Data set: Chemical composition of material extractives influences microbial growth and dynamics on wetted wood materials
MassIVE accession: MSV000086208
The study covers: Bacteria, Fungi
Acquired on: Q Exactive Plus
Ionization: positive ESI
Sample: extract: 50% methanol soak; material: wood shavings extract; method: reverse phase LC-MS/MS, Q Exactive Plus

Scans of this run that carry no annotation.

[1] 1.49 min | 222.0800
strong (>30%): 204.0652
medium (5-30%): 176.0704 149.0231 205.0689 175.0627 133.0645
weak (<5%): 148.0751 177.0543 178.0859 194.0810 161.0593 105.0696 120.0805

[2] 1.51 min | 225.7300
strong (>30%): 179.0893
medium (5-30%): 181.1049 178.0859 162.0627 180.0899
weak (<5%): 153.0739 182.0524 161.0591 208.0681 182.1074

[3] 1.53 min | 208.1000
strong (>30%): 162.0546
medium (5-30%): 163.0580
weak (<5%): 190.0856 190.0497 83.0125 115.0388 99.0440 161.0597

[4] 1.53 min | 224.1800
strong (>30%): 178.0859
medium (5-30%): 180.1015 161.0594 152.0703
weak (<5%): 179.0895 181.0490 139.0383 145.0647 163.0752 207.0645

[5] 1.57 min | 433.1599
strong (>30%): 224.0914 210.0758
medium (5-30%): 178.0860 164.0703 225.0947
weak (<5%): 180.1017

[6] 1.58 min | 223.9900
strong (>30%): 178.0861
medium (5-30%): 180.1017 161.0597 152.0705 179.0895
weak (<5%): 181.0494 145.0648 163.0755 207.0658 139.0387 135.0437

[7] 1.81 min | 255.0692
strong (>30%): 208.0601 162.0547
medium (5-30%): 209.0634 163.0581
weak (<5%): 72.0807 181.0491 195.0645 211.0598 190.0885

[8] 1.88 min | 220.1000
strong (>30%): 202.0860 220.0965
medium (5-30%): 203.0894

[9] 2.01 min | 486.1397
strong (>30%): 288.0859
medium (5-30%): 334.0908 208.0607 271.0599 289.0893 258.1461 300.0870 172.1442 206.0451
weak (<5%): 123.0439 283.0593 210.0767 209.0636 253.0484

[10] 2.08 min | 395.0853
strong (>30%): 173.0480 191.0587 189.0204 207.0312 291.0776 187.0052 232.0620
medium (5-30%): 171.0326 233.0683 123.0437 189.0432 206.0444 205.0159 298.0173

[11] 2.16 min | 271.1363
strong (>30%): 72.0807 181.0492 225.0753
medium (5-30%): 137.0596 226.0780 182.0530 73.0840

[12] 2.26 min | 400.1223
strong (>30%): 354.1175
medium (5-30%): 308.1123 208.0608 355.1215 222.0760
weak (<5%): 123.0446 271.0937 266.7674 176.0711 344.7612 242.7840 339.3163 69.0336

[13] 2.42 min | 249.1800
strong (>30%): 161.0958 222.0757
medium (5-30%): 118.0774 232.0602 204.0654 176.1192 160.1245 162.0987 204.1021
weak (<5%): 133.1009 133.0647 96.9608

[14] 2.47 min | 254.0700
strong (>30%): 208.0602 208.0962
medium (5-30%): 162.0547 165.0543 162.0910 123.0438 209.0636 147.0440 135.0676
weak (<5%): 209.0995 119.0488 72.0808 163.0580

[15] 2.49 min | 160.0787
strong (>30%): 113.9636 118.0317
medium (5-30%): 97.9686 75.0260 92.0525 133.0646 141.9586 72.9371 56.9424 127.9791 136.0425
weak (<5%): 74.0419 117.0692 95.0852

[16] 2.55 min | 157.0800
strong (>30%): 97.0282
medium (5-30%): 69.0334 157.0834 125.0232 139.0387 98.0316
weak (<5%): 143.0337 115.9639 69.0698 97.0645

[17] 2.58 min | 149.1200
strong (>30%): 73.0647 59.0493
medium (5-30%): 121.0284 132.0035 105.0331 130.9662 104.0085
weak (<5%): 131.0492 113.9404 87.0438 122.0191 74.0679 89.9395 93.0333

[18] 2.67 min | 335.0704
strong (>30%): 210.0653 209.0636 208.0602
medium (5-30%): 290.0657 271.0861 162.0542 211.0683 163.0579 288.1130 253.0763 275.0423 164.0586 123.0440
weak (<5%): 281.0708

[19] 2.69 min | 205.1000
strong (>30%): 188.0703 178.0495 146.0598
medium (5-30%): 188.0343 149.0231 189.0734 160.0389 144.0808
weak (<5%): 159.0914 145.9293 118.0647 163.9403

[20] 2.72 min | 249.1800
strong (>30%): 161.0958 204.0653 232.0598
medium (5-30%): 118.0775 222.0758 176.1192 162.0993 160.1243
weak (<5%): 133.1007

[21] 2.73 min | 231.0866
strong (>30%): 204.0654 214.0864 96.9608 128.9509
medium (5-30%): 186.0574 109.1009 157.0493 113.9636 62.9160 107.9175 59.0710 67.0211

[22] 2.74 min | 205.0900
strong (>30%): 188.0703 178.0496 146.0599
medium (5-30%): 188.0347 189.0734 149.0231 144.0804
weak (<5%): 159.0915 160.0390 132.0803

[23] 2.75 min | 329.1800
strong (>30%): 208.0601 162.0546 98.9841 75.0260
medium (5-30%): 178.0496 284.0922 295.0589 91.0540 267.0646 123.0439 251.0698
weak (<5%): 149.0238 117.0727 286.2193

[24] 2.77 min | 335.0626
strong (>30%): 210.0653 209.0636 208.0602
medium (5-30%): 271.0864 211.0677 162.0541 288.1131 163.0577 253.0758 290.0655 123.0439 164.0588
weak (<5%): 124.0475 281.0703

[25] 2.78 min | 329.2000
strong (>30%): 208.0600 162.0547 98.9840
medium (5-30%): 75.0261 178.0499 284.0914 123.0438 91.0540 267.0646 295.0583 117.0726 251.0710
weak (<5%): 176.0706 310.1082

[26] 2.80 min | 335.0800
strong (>30%): 210.0654 209.0636 208.0602
medium (5-30%): 271.0867 288.1129 211.0684 162.0536 290.0657 163.0578
weak (<5%): 253.0759 299.0816 164.0606 269.0795

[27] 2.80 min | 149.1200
strong (>30%): 73.0647 59.0493
medium (5-30%): 121.0282 132.0034 105.0333 104.0085 130.9664 122.0189 131.0489
weak (<5%): 74.0679 93.0331 113.9400 84.9594 89.9395

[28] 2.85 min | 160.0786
strong (>30%): 113.9635
medium (5-30%): 97.9685 118.0317 75.0260 141.9583 72.9370 92.0525 133.0645 56.9424 113.0594 127.9790
weak (<5%): 71.0490 136.0422 141.0542

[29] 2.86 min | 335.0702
strong (>30%): 210.0653 209.0635 208.0602
medium (5-30%): 271.0862 211.0684 162.0538 163.0574 253.0765 288.1128 290.0644 281.0710 164.0587 123.0440
weak (<5%): 251.0706

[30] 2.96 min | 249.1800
strong (>30%): 204.0652 232.0600 161.0958
medium (5-30%): 118.0775 222.0756 204.1000 160.1242 176.1192
weak (<5%): 162.1001 150.0671

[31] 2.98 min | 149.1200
strong (>30%): 73.0647 59.0493
medium (5-30%): 121.0283 132.0036 122.0190 105.0333 104.0085 130.9660
weak (<5%): 89.9396 113.9401 131.0490 87.0438 65.0385 74.0680

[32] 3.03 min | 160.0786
strong (>30%): 113.9635
medium (5-30%): 97.9686 118.0317 75.0260 72.9370 92.0525 141.9584 56.9424 133.0646 127.9793
weak (<5%): 71.0491 136.0421 113.0595 74.0418

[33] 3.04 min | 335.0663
strong (>30%): 210.0655 209.0636 208.0602
medium (5-30%): 271.0865 162.0543 288.1135 163.0578 290.0651 211.0678 253.0753 123.0438 164.0604
weak (<5%): 124.0476 275.0430

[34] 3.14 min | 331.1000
strong (>30%): 208.0600
medium (5-30%): 269.0803 286.1068 331.0997 162.0547 284.0912
weak (<5%): 123.0438 251.0697 164.0702 297.0753 137.0595

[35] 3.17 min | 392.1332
strong (>30%): 149.0233 188.0705 222.0762
medium (5-30%): 234.0758 176.0707 150.0263
weak (<5%): 208.0604 206.0824 232.9986 190.0863 139.0389 57.0698 161.0591 136.9012

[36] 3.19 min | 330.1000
strong (>30%): 330.0963
medium (5-30%): 284.0912
weak (<5%): 208.0600 174.0548 98.9841 162.0541 91.0540 285.0949 123.0437 149.0230 327.2077 75.0257

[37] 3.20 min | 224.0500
strong (>30%): 149.0230 178.0492
medium (5-30%): 178.0852 150.0265 177.0542 179.0697 73.0646 141.9583
weak (<5%): 206.0443 137.9638 179.0525 113.9635 175.0752 205.0705

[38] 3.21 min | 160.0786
strong (>30%): 113.9635
medium (5-30%): 97.9686 118.0317 75.0259 92.0525 141.9583 72.9370 133.0645 56.9424 127.9791
weak (<5%): 136.0423 74.0419 117.0694 95.0855

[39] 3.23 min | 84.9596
strong (>30%): 67.0164 56.9649 67.0541 57.0337 84.9593

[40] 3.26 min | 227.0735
strong (>30%): 167.0336
medium (5-30%): 138.0546 191.0334 168.0368 184.0600 152.0704 60.0445 163.0383 167.0698 113.9636 162.0551
weak (<5%): 135.0440 181.0497 101.9643

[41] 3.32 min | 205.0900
strong (>30%): 178.0495 149.0230 188.0704
medium (5-30%): 145.9293 188.0339 163.9395 113.9632 96.9605 128.9504 141.9580
weak (<5%): 160.0387 101.9645 205.0862 145.9542

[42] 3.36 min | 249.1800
strong (>30%): 204.0653 232.0601
medium (5-30%): 222.0757 161.0957 214.0499
weak (<5%): 186.0551 118.0774

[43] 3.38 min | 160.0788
strong (>30%): 113.9635
medium (5-30%): 118.0317 97.9686 75.0260 72.9370 92.0525 141.9584 133.0646 56.9424 127.9791
weak (<5%): 136.0421 95.0854 74.0419 114.9667

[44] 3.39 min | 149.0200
strong (>30%): 73.0647 59.0493 149.0231
weak (<5%): 121.0284 132.0034 74.0679

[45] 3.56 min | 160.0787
strong (>30%): 113.9636
medium (5-30%): 97.9687 118.0318 72.9370 75.0260 141.9584 92.0525 133.0646 56.9425 127.9793
weak (<5%): 136.0424 74.0419 114.9648 95.0855

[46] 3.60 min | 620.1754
strong (>30%): 208.0603 206.0444 259.0587 432.1075 123.0437
medium (5-30%): 125.0233 335.0548 386.1009 162.0555 202.0455 136.9296 89.9756 135.0560

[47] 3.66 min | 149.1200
strong (>30%): 73.0647
medium (5-30%): 59.0493 121.0282 132.0034
weak (<5%): 104.0086 130.9660 74.0679 122.0189 105.0333 84.9594 89.9395 113.9402 131.0489

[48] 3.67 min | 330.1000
strong (>30%): 330.0959 284.0910 267.0645
medium (5-30%): 313.0698 98.9839 91.0540 249.0539 149.0232
weak (<5%): 285.0941 268.0678 208.0595 137.0591 295.0585 286.1057

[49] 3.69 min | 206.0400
strong (>30%): 178.0496 188.0704
medium (5-30%): 149.0231 188.0344 73.0646 145.9298
weak (<5%): 113.9634 141.9579 179.0537 160.0386 163.9394

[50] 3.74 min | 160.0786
strong (>30%): 113.9636
medium (5-30%): 118.0318 97.9687 75.0260 92.0525 141.9585 72.9370 133.0647 56.9425 127.9793
weak (<5%): 136.0424 74.0420 114.9651 117.0703

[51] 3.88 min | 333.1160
strong (>30%): 208.0600
medium (5-30%): 209.0632 162.0545 269.0797 286.1062 123.0437 288.0852
weak (<5%): 137.0592 251.0696 164.0703 149.0598 270.0839 287.1096 252.0732

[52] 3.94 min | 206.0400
strong (>30%): 178.0496 188.0704 149.0230
medium (5-30%): 188.0338 73.0647 145.9295 163.9397 141.9584 150.0269
weak (<5%): 160.0390 113.9633 120.9795 179.0529 57.0700

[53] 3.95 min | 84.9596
strong (>30%): 67.0542 56.9649 67.0166 69.0331

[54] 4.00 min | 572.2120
strong (>30%): 222.0758 234.0758 188.0704 176.0704
medium (5-30%): 137.0595 252.0866 206.0810 194.0811 271.0952 190.0862
weak (<5%): 235.0793 208.0604 223.0788 149.0594

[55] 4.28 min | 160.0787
strong (>30%): 113.9636
medium (5-30%): 97.9687 118.0318 75.0260 92.0526 72.9370 141.9585 133.0645 127.9793 56.9425
weak (<5%): 136.0422 114.9655 74.0420 131.9743

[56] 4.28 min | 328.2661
strong (>30%): 75.0260 98.9840
medium (5-30%): 117.0730 286.2200
weak (<5%): 76.0257 300.0884 93.0361 60.9590

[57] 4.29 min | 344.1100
strong (>30%): 326.0650 344.1118 308.0546 208.0601 298.1067
medium (5-30%): 327.0682 280.0598 309.0576
weak (<5%): 162.0548 299.1089 209.0633

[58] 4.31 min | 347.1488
strong (>30%): 75.0260 286.2189
medium (5-30%): 304.2301 287.2217 117.0728 328.0714 93.0367 305.2325 242.2306 310.0613 272.1053 76.0256
weak (<5%): 151.0382 123.0442

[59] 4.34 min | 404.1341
strong (>30%): 188.0703 176.0705 222.0761 234.0761
medium (5-30%): 206.0812 161.0603 190.0862 252.0863 189.0734 399.7300
weak (<5%): 208.0582 223.0790 194.0800 162.0532

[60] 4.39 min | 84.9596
strong (>30%): 56.9648 67.0542 67.0165 56.0495 84.9596 57.0336

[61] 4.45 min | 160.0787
strong (>30%): 113.9636
medium (5-30%): 118.0317 97.9686 75.0260 92.0525 72.9370 141.9585 133.0646 127.9791 56.9425
weak (<5%): 136.0424 74.0420 114.9661 101.0595

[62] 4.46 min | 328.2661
strong (>30%): 75.0260 98.9839
medium (5-30%): 286.2190 117.0729 93.0368
weak (<5%): 273.0008 287.9865 79.0434 62.9892 64.9294

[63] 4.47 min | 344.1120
strong (>30%): 208.0601 344.1118 326.0650 298.1067 308.0546
medium (5-30%): 280.0597 327.0685 162.0547 309.0576 299.1098 209.0637
weak (<5%): 296.0918 164.0703

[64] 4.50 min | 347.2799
strong (>30%): 75.0260 286.2196
medium (5-30%): 304.2302 287.2209 117.0728 208.0607 93.0365 305.2322
weak (<5%): 123.0439 151.0392 89.0416 242.2302 77.0227 139.0392

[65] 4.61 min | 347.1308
strong (>30%): 208.0601 75.0260 286.2191
medium (5-30%): 209.0633 304.2296 162.0546 117.0727 287.2216 137.0595 283.0955
weak (<5%): 251.0706 300.1214 93.0364 305.2316

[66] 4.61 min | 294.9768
strong (>30%): 157.0493 209.9859
medium (5-30%): 186.9697 115.0388 225.9546 205.9900 129.0181 158.0527 137.0233 196.9655
weak (<5%): 133.0495 200.9483 209.9659 232.0610

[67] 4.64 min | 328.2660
strong (>30%): 75.0260 98.9840
medium (5-30%): 286.2178 117.0729 282.0756 93.0365
weak (<5%): 304.2288 89.0416 300.0875 137.0233 237.1263 205.0847

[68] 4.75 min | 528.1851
strong (>30%): 162.0548 208.0606
medium (5-30%): 190.0494 284.0901 164.0702 137.0598 330.0982 265.9958
weak (<5%): 218.8470 76.9108 93.9858 66.9239 72.9107 62.8842

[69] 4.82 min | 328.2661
strong (>30%): 98.9839 75.0259
medium (5-30%): 286.2194 117.0726 246.8623 254.0791
weak (<5%): 93.0361 300.0844 130.0621 91.9767

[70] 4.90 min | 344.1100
strong (>30%): 326.0650 344.1121 308.0546 208.0602
medium (5-30%): 298.1065 327.0688 280.0590 309.0576 163.0750
weak (<5%): 162.0549 209.0632 298.0733

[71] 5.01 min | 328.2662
strong (>30%): 98.9841 75.0260
medium (5-30%): 117.0730 254.0806 286.2208 282.0764 300.0853
weak (<5%): 93.0365 73.0284 246.8635 89.0419 167.7944 143.1282 187.1494

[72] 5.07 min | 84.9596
strong (>30%): 56.9649 67.0164 67.0542 84.9598
medium (5-30%): 57.0700

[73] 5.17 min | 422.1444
strong (>30%): 188.0702 222.0759 234.0755 176.0696
medium (5-30%): 169.0504 190.0867 236.0915 252.0856 75.0259 391.2102 270.9006 201.0542
weak (<5%): 116.9125

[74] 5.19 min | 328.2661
strong (>30%): 75.0260 98.9841
medium (5-30%): 282.0755 117.0728 300.0868 93.0363 286.2203
weak (<5%): 254.0803 233.1711 79.8858 275.9442

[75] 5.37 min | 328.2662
strong (>30%): 98.9840 75.0259
medium (5-30%): 282.0757 300.0860 117.0727 286.2188 254.0804 93.0366
weak (<5%): 310.1053 246.8613 162.0539 263.1794 218.8684 113.8780

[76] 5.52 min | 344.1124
strong (>30%): 208.0600 326.0648 308.0548 344.1127
medium (5-30%): 298.1073 178.0494 162.0544 164.0340 209.0635 206.0449 327.0700 298.0718 280.0603 105.0337

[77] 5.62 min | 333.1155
strong (>30%): 208.0601
medium (5-30%): 209.0635 137.0595 162.0545 167.0702 149.0592
weak (<5%): 269.0815 123.0438 286.1064

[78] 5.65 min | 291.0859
strong (>30%): 157.0831 273.0750 274.0710
medium (5-30%): 227.9591 246.0767 139.0387 245.0836 263.9889 227.0701 150.0835
weak (<5%): 85.9494

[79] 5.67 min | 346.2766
strong (>30%): 75.0260 286.2190 208.0603
medium (5-30%): 304.2299 117.0727 93.0365 209.0641 287.2216
weak (<5%): 242.2297 305.2323 89.0416 230.2113 162.0550

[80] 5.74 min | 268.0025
strong (>30%): 195.1013 177.0904 98.9838
medium (5-30%): 209.9616 183.9690 230.9700 192.9955 236.9823 139.0395 228.8029
weak (<5%): 82.9994 62.9510

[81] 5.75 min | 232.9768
strong (>30%): 217.1068 173.0805 155.0699
medium (5-30%): 111.0439 214.0498 206.0821 101.0600
weak (<5%): 199.0966 215.0695 194.9409 119.0366 110.9600 113.9636 75.0257

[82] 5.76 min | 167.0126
strong (>30%): 84.9596
medium (5-30%): 73.0647 126.9718 149.0235 105.9629 142.9666 59.0493 149.0446 124.9563 108.9612 111.0203
weak (<5%): 107.0853 121.1008 107.0489

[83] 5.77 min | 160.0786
strong (>30%): 113.9635
medium (5-30%): 97.9686 118.0317 75.0260 72.9370 92.0524 141.9584 56.9424 127.9791 133.0646
weak (<5%): 118.1224 136.0424 74.0419 114.9666

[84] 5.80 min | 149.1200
strong (>30%): 73.0647 59.0493
medium (5-30%): 132.0034 121.0283 130.9662 105.0330 89.9397 135.0437 122.0191 104.0085
weak (<5%): 84.9596 74.0680 113.9402 87.0437

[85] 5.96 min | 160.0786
strong (>30%): 113.9635 118.0317
medium (5-30%): 97.9686 75.0260 92.0525 72.9370 141.9585 133.0646 56.9425 136.0421 127.9793 74.0419
weak (<5%): 127.0387 99.0438

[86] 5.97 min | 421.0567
strong (>30%): 137.0594
medium (5-30%): 75.0260 192.9948 149.0451 236.9848
weak (<5%): 188.0708 222.0763 360.2360 171.1374 251.9095 151.0391 134.9793 176.0702 114.9086

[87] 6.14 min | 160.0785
strong (>30%): 113.9634
medium (5-30%): 118.0316 97.9685 75.0259 92.0524 72.9370 141.9583 133.0645 56.9424 127.9790
weak (<5%): 136.0422 74.0419 114.9650 131.9738

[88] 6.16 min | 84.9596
strong (>30%): 67.0541 67.0165 56.9649 57.0335 82.9892

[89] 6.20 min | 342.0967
strong (>30%): 342.0962
medium (5-30%): 75.0260
weak (<5%): 163.0752 105.0330 324.0479 91.0063 66.9783 52.0317 54.0838

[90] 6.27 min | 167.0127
strong (>30%): 84.9595
medium (5-30%): 73.0647 105.9629 59.0493 126.9716 142.9665 149.0237 124.9559 149.0458 121.0284 149.0578
weak (<5%): 107.0853 108.9614 85.9452

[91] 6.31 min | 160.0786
strong (>30%): 113.9636
medium (5-30%): 118.0317 97.9687 75.0260 92.0525 72.9370 141.9585 56.9424 127.9792 133.0647
weak (<5%): 136.0424 114.9657 74.0419 131.9744
